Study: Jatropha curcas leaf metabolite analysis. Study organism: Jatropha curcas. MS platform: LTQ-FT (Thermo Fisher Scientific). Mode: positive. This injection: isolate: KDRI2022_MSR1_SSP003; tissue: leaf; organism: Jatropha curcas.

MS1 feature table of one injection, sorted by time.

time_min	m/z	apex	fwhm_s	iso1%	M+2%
43.29	763.425	5.9e3	16	-	-
43.29	816.987	3.2e3	68	-	-
43.29	570.325	3.1e3	20	-	-
43.33	844.459	4.7e3	52	-	-
43.33	635.297	2.7e3	38	-	-
43.37	758.470	4.2e3	16	59	-
43.37	333.203	3.6e3	14	-	-
43.41	305.136	4.7e3	87	-	-
43.44	333.204	7.2e3	9	-	-
43.44	811.905	5.4e3	19	-	-
43.48	843.439	3.7e3	38	-	-
43.52	529.277	1.8e4	14	27	-
43.52	610.275	1.2e4	107	-	-
43.52	679.390	8.9e3	9	-	-
43.52	304.641	7.9e3	46	-	-
43.52	489.285	7.6e3	12	-	-
43.52	524.322	5.4e3	9	-	-
43.52	774.450	4.9e3	18	-	-
43.52	405.196	4.9e3	38	38	-
43.52	701.340	4.3e3	9	-	-
43.52	774.424	3.6e3	14	-	-
43.52	696.385	3.5e3	12	-	-
43.52	779.405	3.0e3	18	-	-
43.52	235.174	3.0e3	45	-	-
43.55	774.465	1.8e4	18	40	-
43.55	779.420	1.1e4	21	43	-
43.55	405.208	5.1e3	14	28	-
43.55	405.459	4.2e3	38	-	-
43.59	309.004	6.2e3	28	-	-
43.71	304.643	6.4e3	35	-	-
43.75	379.039	1.4e4	35	-	-
43.75	469.354	1.1e4	48	37	-
43.75	304.634	5.8e3	69	-	-
43.75	405.447	3.9e3	57	-	-
43.75	540.605	2.7e3	46	-	-
43.79	790.460	9.8e3	14	27	-
43.79	795.416	5.0e3	14	-	-
43.87	932.523	4.1e3	10	-	-
43.87	937.479	3.2e3	10	-	-
43.91	305.142	4.4e3	44	-	-
43.91	405.459	3.7e3	47	-	-
44.02	271.188	1.1e4	30	31	-
44.02	304.641	7.1e3	27	-	-
44.02	761.409	3.5e3	19	-	-
44.02	541.615	2.7e3	39	-	-
44.06	489.306	4.0e3	11	-	-
44.06	511.271	2.7e3	11	-	-
44.10	405.208	4.8e3	32	27	-
44.10	249.206	2.8e3	29	-	-
44.13	379.039	1.3e4	9	-	-
44.13	793.437	3.3e3	16	-	-
44.13	788.480	2.9e3	11	-	-
44.21	333.204	1.3e4	9	-	-
44.21	293.211	5.6e3	9	-	-
44.21	355.186	3.4e3	9	-	-
44.32	379.039	1.2e4	11	-	-
44.36	405.208	3.9e3	19	-	-
44.44	304.641	6.4e3	53	63	-
44.44	309.004	6.4e3	53	-	-
44.44	405.196	4.0e3	30	51	-
44.44	541.615	3.3e3	30	-	-
44.47	405.447	3.3e3	23	-	-
44.50	864.557	2.1e4	12	47	-
44.50	886.520	1.1e4	12	35	-
44.50	886.486	1.1e4	12	38	-
44.50	881.584	8.1e3	12	69	-
44.50	864.539	6.0e3	10	-	-
44.50	821.893	4.1e3	8	-	-
44.50	881.532	3.4e3	8	-	-
44.50	881.565	2.7e3	10	-	-
44.53	864.507	5.8e3	12	40	-
44.60	343.266	3.5e3	13	-	-
44.63	311.001	5.6e3	65	-	-
44.63	1007.555	3.2e3	17	-	-
44.67	520.267	7.7e3	19	-	-
44.67	677.362	4.6e3	15	-	-
44.71	672.417	2.2e4	11	39	-
44.71	377.042	1.5e4	19	-	-
44.71	1018.596	8.6e3	19	62	-
44.71	655.391	7.0e3	9	-	-
44.71	1023.551	6.4e3	17	52	-
44.71	469.354	6.4e3	21	-	-
44.71	337.235	6.4e3	13	-	-
44.71	1034.591	5.3e3	15	66	-
44.71	1039.546	5.1e3	13	58	-
44.71	677.342	4.1e3	11	-	-
44.71	672.387	3.9e3	13	-	-
44.71	381.035	3.8e3	11	-	-
44.71	405.459	3.6e3	16	-	-
44.78	405.208	3.5e3	34	-	-
44.82	309.004	5.1e3	17	-	-
44.82	405.459	3.1e3	9	-	-
44.89	266.168	7.8e3	10	-	-
44.89	354.271	7.2e3	8	-	-
44.89	268.645	3.9e3	10	-	-
44.92	904.528	1.1e4	12	52	-
44.92	909.483	1.1e4	10	-	-
44.92	335.258	8.1e3	8	-	-
44.92	496.340	5.3e3	28	-	-
44.92	537.269	4.5e3	19	-	-
44.96	497.295	2.2e4	12	23	-
44.96	553.278	2.1e4	10	-	-
44.96	1046.592	2.0e4	10	48	-
44.96	353.260	2.0e4	12	22	-
44.96	266.169	1.8e4	8	43	-
44.96	497.306	1.6e4	12	-	-
44.96	1046.638	1.6e4	10	49	-
44.96	311.995	1.3e4	56	16	-
44.96	266.676	1.3e4	10	-	-
44.96	266.174	1.2e4	14	38	-
44.96	538.300	1.1e4	10	-	-
44.96	379.039	1.1e4	44	-	-
44.96	266.177	1.1e4	10	43	-
44.96	266.172	1.0e4	12	-	-
44.96	515.304	9.7e3	12	-	-
44.96	1119.608	9.4e3	10	63	-
44.96	268.652	8.5e3	12	30	-
44.96	534.295	6.9e3	8	-	-
44.96	248.656	6.0e3	12	-	-
44.96	248.651	5.6e3	8	-	-
44.96	892.351	5.5e3	10	-	-
44.96	269.154	5.3e3	14	-	-
44.96	266.179	4.6e3	10	-	-
44.96	1029.567	3.1e3	8	-	-
44.99	533.344	1.9e4	14	-	-
44.99	605.291	1.9e4	14	26	-
44.99	1126.689	1.4e4	487	-	-
44.99	1067.574	1.2e4	12	109	-
44.99	843.455	1.1e4	10	39	-
44.99	268.647	8.7e3	10	-	-
44.99	534.797	7.7e3	8	-	-
44.99	1120.731	6.3e3	19	-	-
44.99	269.148	5.6e3	13	-	-
44.99	1123.517	5.6e3	8	73	-
44.99	268.654	4.1e3	10	-	-
44.99	381.036	4.0e3	25	-	-
44.99	515.315	3.8e3	10	-	-
44.99	1029.607	3.1e3	8	-	-
44.99	553.258	2.8e3	19	-	-
45.02	378.025	1.5e4	121	-	-
45.02	469.354	7.2e3	14	-	-
45.02	309.004	5.7e3	12	-	-
45.02	605.267	3.0e3	17	-	-
45.09	610.275	9.7e3	105	-	-
45.13	271.188	7.5e3	46	-	-
45.17	379.039	1.2e4	48	-	-
45.17	500.275	8.3e3	15	-	-
45.17	309.004	7.3e3	10	-	-
45.17	920.523	7.0e3	8	-	-
45.17	469.354	6.7e3	33	-	-
45.17	304.641	6.4e3	10	-	-
45.17	478.277	5.8e3	13	-	-
45.17	304.634	5.3e3	19	-	-
45.17	478.287	4.3e3	10	-	-
45.17	405.196	3.6e3	36	-	-
45.17	405.207	3.3e3	37	-	-
45.24	904.529	9.5e3	13	-	-
45.24	909.484	6.9e3	13	-	-
45.24	504.309	4.9e3	13	-	-
45.24	904.508	3.7e3	8	-	-
45.34	515.322	1.0e4	11	22	-
45.34	353.269	9.9e3	13	-	-
45.34	537.284	8.9e3	11	-	-
45.34	677.373	3.4e3	11	-	-
45.38	304.634	4.3e3	27	-	-
45.41	920.523	7.9e3	10	53	-
45.41	925.478	6.0e3	14	47	-
45.45	275.200	6.6e3	6	-	-
45.45	313.992	3.4e3	13	-	-
45.48	380.032	2.0e4	18	16	-
45.48	377.042	1.3e4	22	-	-
45.48	629.379	1.0e4	8	45	-
45.48	293.209	4.1e3	14	-	-
45.48	315.193	3.7e3	11	-	-
45.48	405.196	3.3e3	65	43	-
45.51	293.205	6.6e3	11	-	-
45.51	405.207	2.9e3	24	-	-
45.54	608.268	2.9e3	25	-	-
45.57	311.001	4.3e3	11	-	-
45.57	381.243	3.1e3	20	-	-
45.60	861.499	5.6e3	11	-	-
45.64	877.495	5.1e3	22	-	-
45.72	1004.616	4.0e3	31	62	-
45.72	719.398	3.1e3	8	-	-
45.75	540.613	1.4e4	64	-	-
45.75	377.042	1.2e4	13	-	-
45.75	1009.573	5.3e3	15	41	-
45.75	311.001	4.1e3	11	-	-
45.75	377.220	4.0e3	11	-	-
45.86	380.032	1.8e4	24	-	-
45.86	271.188	6.4e3	51	28	-
45.86	541.281	5.5e3	27	-	-
45.86	423.272	3.4e3	9	-	-
45.86	405.208	3.0e3	33	-	-
45.90	513.304	4.7e3	18	-	-
45.90	508.348	4.5e3	14	-	-
45.90	469.354	4.4e3	14	33	-
45.94	405.459	2.7e3	40	-	-
45.98	380.032	1.6e4	25	-	-
45.98	379.039	9.2e3	27	-	-
46.02	1140.658	6.4e3	289	-	-
46.06	393.224	7.9e3	9	-	-
46.10	1018.596	8.5e3	14	69	-
46.10	1023.552	6.0e3	11	53	-
46.13	304.641	4.8e3	18	33	-
46.13	394.228	4.3e3	11	-	-
46.13	393.214	3.4e3	13	-	-
46.17	1007.556	1.2e4	11	50	-
46.17	1002.601	1.1e4	11	52	-
46.20	519.328	1.0e4	28	-	-
46.24	540.307	9.1e3	24	-	-
46.24	518.306	6.7e3	24	31	-
46.24	309.004	4.8e3	36	-	-
46.24	518.318	3.2e3	28	36	-
46.31	304.634	3.5e3	50	-	-
46.35	235.183	7.7e3	15	-	-
46.35	775.425	4.7e3	9	33	-
46.35	309.004	4.1e3	18	-	-
46.39	293.211	4.2e3	11	-	-
46.39	770.470	4.2e3	9	-	-
46.42	380.032	1.4e4	17	22	17
46.42	379.039	7.3e3	35	-	-
46.42	541.281	3.2e3	28	-	-
46.42	405.208	3.2e3	41	-	-
46.46	759.430	3.9e3	11	-	-
46.49	311.995	1.2e4	91	-	-
46.49	342.264	6.1e3	6	-	-
46.49	325.238	5.4e3	9	-	-
46.52	693.432	1.5e4	11	30	-
46.52	347.211	1.1e4	13	26	-
46.52	369.201	6.9e3	9	-	-
46.52	307.227	6.6e3	7	-	-
46.52	715.414	6.5e3	9	-	-
46.52	293.211	6.5e3	13	-	-
46.52	275.201	5.4e3	9	-	-
46.60	539.319	1.1e4	12	27	-
46.60	534.364	9.7e3	12	33	-
46.60	304.641	3.8e3	68	57	-
46.64	1139.654	8.5e3	283	-	-
46.68	541.282	4.2e3	22	-	-
46.68	1109.665	3.1e3	164	-	-
46.72	271.188	5.3e3	12	-	-
46.80	380.032	1.7e4	17	19	-
46.80	877.495	4.9e3	15	-	-
46.80	872.539	4.3e3	12	48	-
46.80	304.634	3.2e3	29	-	-
46.89	271.188	4.5e3	28	-	-
46.93	377.042	1.2e4	50	-	-
46.97	861.499	8.3e3	19	45	-
46.97	856.544	7.2e3	24	42	-
47.00	347.219	1.3e4	16	25	-
47.04	236.182	2.8e3	69	-	-
47.12	840.548	3.1e3	19	-	-
47.16	561.840	9.9e3	80	-	-
47.16	845.504	3.4e3	17	63	-
47.24	304.641	3.4e3	109	-	-
47.32	309.004	4.1e3	36	-	-
47.44	562.843	2.7e3	28	-	-
47.48	271.188	4.5e3	44	-	-
47.52	380.032	1.4e4	30	-	-
47.56	235.183	4.9e3	19	-	-
47.64	311.995	9.1e3	23	-	-
47.64	311.001	3.4e3	58	-	-
47.67	347.219	7.4e3	7	-	-
47.67	1123.538	3.7e3	32	64	-
47.67	561.803	2.8e3	28	-	-
47.71	747.430	1.0e4	25	-	-
47.71	469.354	2.8e3	80	-	-
47.75	1123.724	1.2e4	162	57	-
47.75	561.840	1.0e4	54	-	-
47.75	1359.854	7.1e3	29	-	-
47.75	621.284	5.6e3	25	-	-
47.75	643.268	5.0e3	18	22	-
47.75	763.426	4.9e3	23	52	-
47.75	743.478	3.6e3	23	-	-
47.75	758.470	3.4e3	25	-	-
47.75	843.488	2.9e3	25	-	-
47.75	321.626	2.8e3	18	47	-
47.75	1243.543	2.7e3	21	-	-
47.79	643.226	1.4e4	32	44	7
47.79	659.227	1.0e4	34	33	-
47.79	235.183	6.1e3	11	-	-
47.82	1285.835	4.7e3	25	89	58
47.82	309.004	4.0e3	46	12	-
47.82	321.619	2.9e3	14	61	-
47.86	643.243	9.1e3	34	53	-
47.86	236.184	6.8e3	20	-	-
47.86	1360.857	6.5e3	29	51	25
47.86	1241.537	5.3e3	23	106	-
47.86	1263.518	4.4e3	27	96	43
47.90	321.627	2.9e3	18	46	-
47.94	742.475	8.5e3	25	-	-
47.94	610.275	5.0e3	25	-	-
47.94	748.434	3.7e3	23	-	-
47.98	377.042	8.9e3	25	-	-
48.01	380.032	1.6e4	36	21	-
48.01	1125.731	3.1e3	41	-	-
48.09	811.904	3.5e3	9	-	-
48.09	709.285	2.7e3	12	-	-
48.13	236.184	7.2e3	46	-	-
48.17	311.001	3.7e3	14	-	-
48.21	541.282	3.7e3	91	-	-
48.25	1124.651	2.2e4	345	-	-
48.25	856.544	3.5e3	12	-	-
48.25	821.893	3.1e3	47	-	-
48.29	861.499	4.3e3	12	48	-
48.37	235.183	5.4e3	12	-	-
48.37	882.545	5.3e3	12	55	-
48.37	887.499	4.9e3	12	-	-
48.37	271.188	4.6e3	40	-	-
48.37	847.520	3.0e3	31	46	-
48.45	610.275	5.3e3	29	23	-
48.45	311.001	3.4e3	35	-	-
48.49	304.634	2.7e3	50	-	-
48.53	309.004	4.6e3	43	-	-
48.53	905.489	4.1e3	27	-	-
48.57	845.504	7.1e3	15	67	17
48.57	840.548	5.7e3	10	51	-
48.70	623.248	1.5e4	20	22	-
48.70	304.641	4.0e3	20	-	-
48.70	374.550	3.0e3	208	-	-
48.70	1007.556	2.7e3	38	-	-
48.75	596.311	1.1e4	18	23	-
48.75	311.995	1.0e4	83	-	-
48.75	601.266	9.2e3	15	28	-
48.75	562.320	6.2e3	262	-	-
48.75	579.284	5.7e3	15	-	-
48.75	691.236	2.7e3	15	-	-
48.83	380.032	1.1e4	30	-	-
48.83	561.851	4.0e3	121	-	-
48.83	304.641	2.9e3	20	-	-
48.83	469.354	2.7e3	60	-	-
48.87	379.039	4.9e3	18	-	-
48.87	829.509	4.3e3	13	-	-
49.00	235.178	2.1e4	101	-	-
49.00	1125.653	8.6e3	321	-	-
49.00	236.184	8.2e3	38	-	-
49.04	271.188	5.3e3	22	-	-
49.16	380.032	1.2e4	45	-	-
49.16	561.840	1.1e4	102	76	-
49.16	378.025	7.9e3	134	-	-
49.16	843.488	3.5e3	10	-	-
49.21	561.818	9.2e3	285	63	-
49.21	379.039	6.4e3	27	-	-
49.21	610.275	4.8e3	48	-	-
49.21	1127.692	3.4e3	209	-	-
49.29	311.001	3.4e3	32	-	-
49.38	236.184	8.4e3	54	-	-
49.38	309.004	3.7e3	18	-	-
49.42	986.607	4.1e3	35	53	-
49.42	991.562	3.5e3	35	-	-
49.46	271.188	4.0e3	25	-	-
49.54	827.493	4.1e3	12	55	-
49.58	311.995	9.4e3	25	-	-
49.58	562.341	7.1e3	27	-	-
49.58	311.001	3.9e3	10	-	-
49.75	562.342	6.2e3	24	-	-
49.75	379.039	5.5e3	38	-	-
49.75	940.580	4.9e3	15	43	-
49.79	945.535	8.9e3	13	60	15
49.83	271.188	4.1e3	15	-	-
49.87	380.032	1.1e4	10	19	-
49.96	561.803	3.0e3	16	-	-
50.06	307.994	2.1e4	16	11	79
50.06	311.988	6.5e3	14	-	-
50.06	405.203	4.2e3	19	-	-
50.11	311.995	1.2e4	21	30	-
50.11	405.196	6.7e3	14	46	-
50.11	1101.668	4.7e3	26	82	-
50.19	607.266	1.8e4	38	-	-
50.19	397.212	3.6e3	12	-	-
50.19	203.090	2.8e3	15	-	-
50.19	203.425	2.8e3	15	-	-
50.22	405.205	6.3e3	40	54	-
50.22	626.346	5.8e3	26	43	-
50.22	822.396	4.3e3	44	-	-
50.22	304.637	4.3e3	24	-	-
50.22	1361.267	4.1e3	53	-	-
50.22	405.709	3.7e3	15	-	-
50.22	743.034	3.6e3	59	-	-
50.22	203.096	3.2e3	10	-	-
50.26	304.640	1.3e4	34	63	-
50.26	1217.558	4.6e3	34	74	-
50.26	808.409	4.6e3	37	67	-
50.26	270.144	2.8e3	18	-	-
50.31	625.277	2.1e4	170	-	-
50.31	405.209	1.1e4	31	30	-
50.31	405.460	9.3e3	31	-	-
50.31	608.273	9.0e3	10	-	-
50.31	579.271	5.0e3	138	-	-
50.31	561.847	4.9e3	10	-	-
50.31	680.350	4.6e3	34	-	-
50.31	405.188	4.3e3	16	40	-
50.31	203.091	4.2e3	23	-	-
50.31	555.308	3.6e3	42	-	-
50.31	405.465	3.5e3	112	-	-
50.36	810.440	1.3e4	172	93	-
50.36	812.424	7.3e3	112	-	-
50.36	304.632	4.6e3	31	-	-
50.36	742.700	3.2e3	37	-	-
